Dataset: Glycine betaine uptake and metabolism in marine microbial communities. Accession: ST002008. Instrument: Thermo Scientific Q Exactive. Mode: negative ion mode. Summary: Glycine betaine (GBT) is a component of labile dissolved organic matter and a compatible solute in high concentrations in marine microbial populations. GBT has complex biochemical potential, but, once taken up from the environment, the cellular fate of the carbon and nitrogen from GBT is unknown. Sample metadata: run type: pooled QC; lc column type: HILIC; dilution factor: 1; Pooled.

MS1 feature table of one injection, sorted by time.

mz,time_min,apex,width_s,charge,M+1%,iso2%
161.0462,15.53,3.5e5,6,-,-,-
133.0398,15.53,3.4e5,5,-,-,-
216.0889,15.53,3.4e5,8,-,-,-
198.0782,15.53,3.3e5,8,-,-,-
146.0716,15.53,3.2e5,7,-,-,-
116.0244,15.53,3.0e5,5,-,-,-
178.0619,15.53,3.0e5,8,-,-,-
173.0462,15.53,2.9e5,12,-,-,-
137.0348,15.53,2.8e5,9,-,-,-
190.0731,15.53,2.7e5,16,-,-,-
184.0625,15.53,2.5e5,6,-,-,-
201.0779,15.53,2.4e5,13,-,-,-
213.0887,15.53,2.2e5,8,-,-,-
191.0569,15.53,2.1e5,7,-,-,-
89.0133,15.53,2.1e5,9,-,-,-
96.0556,15.53,2.0e5,9,-,-,-
225.0894,15.53,1.6e5,9,-,-,-
108.0556,15.53,1.2e5,9,-,-,-
129.0911,15.53,1.1e5,10,-,-,-
123.9011,15.54,1.3e5,14,-,-,-
148.0508,15.56,8.6e5,11,-,-,-
66.0086,15.56,7.8e5,12,-,-,-
177.0776,15.56,3.3e5,25,-,-,-
160.0509,15.56,2.4e5,7,-,-,-
135.0304,15.56,1.4e5,8,-,-,-
256.9472,15.56,1.1e5,7,-,-,-
203.9286,15.58,1.0e5,7,-,-,-
60.9740,15.59,1.4e5,11,-,-,-
60.8696,15.61,6.8e5,25,-,-,-
72.0079,15.61,1.8e5,80,-,-,-
60.9567,15.62,3.6e5,24,-,-,-
132.9834,15.64,4.5e5,185,-,-,-
256.9112,15.67,2.1e5,23,-,-,-
88.0029,15.67,1.4e5,22,-,-,-
101.0233,15.67,1.1e5,8,-,-,-
87.0189,15.69,1.9e5,28,-,-,-
137.0348,15.69,1.7e5,9,-,-,-
227.9734,15.70,2.1e5,15,-,-,-
166.0536,15.70,1.5e5,16,-,-,-
171.1384,15.70,1.1e5,11,-,-,-
96.0556,15.73,9.6e4,4,-,-,-
140.9647,15.75,3.7e5,108,-,-,-
304.9208,15.75,1.2e5,13,-,-,-
245.9140,15.75,1.1e5,14,-,-,-
190.9745,15.77,2.0e5,70,-,-,-
216.0888,15.77,1.8e5,6,-,-,-
272.9246,15.77,1.7e5,46,-,-,-
201.0779,15.77,1.4e5,9,-,-,-
214.9334,15.77,1.3e5,9,-,-,-
65.9973,15.78,2.0e5,9,-,-,-
227.9699,15.78,2.0e5,14,-,-,-
202.0732,15.78,1.3e5,10,-,-,-
162.9593,15.78,1.0e5,8,-,-,-
222.9147,15.80,1.5e5,16,-,-,-
100.0393,15.81,1.5e5,11,-,-,-
165.0187,15.83,3.8e5,14,-,-,-
61.0270,15.83,2.7e5,10,-,-,-
60.9787,15.83,2.4e5,37,-,-,-
253.9028,15.83,1.2e5,10,-,-,-
123.9010,15.85,1.7e5,10,-,-,-
60.8696,15.86,6.1e5,8,-,-,-
348.8702,15.86,1.0e5,8,-,-,-
60.9667,15.88,8.2e5,7,-,-,-
72.0079,15.88,1.7e5,39,-,-,-
134.0350,15.91,8.7e5,4,-,-,-
122.0350,15.91,8.6e5,4,-,-,-
105.0447,15.91,8.4e5,4,-,-,-
148.0508,15.91,7.9e5,4,-,-,-
133.0510,15.91,7.9e5,4,-,-,-
136.0507,15.91,7.1e5,4,-,-,-
90.0086,15.91,7.0e5,8,-,-,-
61.0015,15.91,6.0e5,8,-,-,-
189.0777,15.91,5.7e5,9,-,-,-
186.0780,15.91,5.7e5,4,-,-,-
175.0619,15.91,5.5e5,4,-,-,-
147.0667,15.91,5.2e5,4,-,-,-
162.0666,15.91,5.0e5,4,-,-,-
160.0510,15.91,4.7e5,8,-,-,-
121.0397,15.91,4.3e5,5,-,-,-
172.0624,15.91,4.1e5,10,-,-,-
116.0245,15.91,4.0e5,5,-,-,-
149.0460,15.91,3.8e5,13,-,-,-
119.0241,15.91,3.6e5,6,-,-,-
161.0462,15.91,3.5e5,10,-,-,-
190.0730,15.91,3.5e5,25,-,-,-
107.0240,15.91,3.4e5,5,-,-,-
93.0083,15.91,3.4e5,7,-,-,-
173.0461,15.91,3.4e5,6,-,-,-
89.0134,15.91,3.1e5,10,-,-,-
177.0776,15.91,2.9e5,8,-,-,-
174.0667,15.91,2.4e5,8,-,-,-
228.0890,15.91,2.3e5,8,-,-,-
152.0457,15.91,1.9e5,6,-,-,-
164.0459,15.91,1.7e5,7,-,-,-
63.9995,15.91,1.6e5,8,-,-,-
113.0346,15.91,1.1e5,6,-,-,-
140.0456,15.92,1.2e5,5,-,-,-
249.9704,15.99,1.6e5,26,-,-,-
304.9207,16.00,1.6e5,11,-,-,-
339.9048,16.02,1.1e5,14,-,-,-
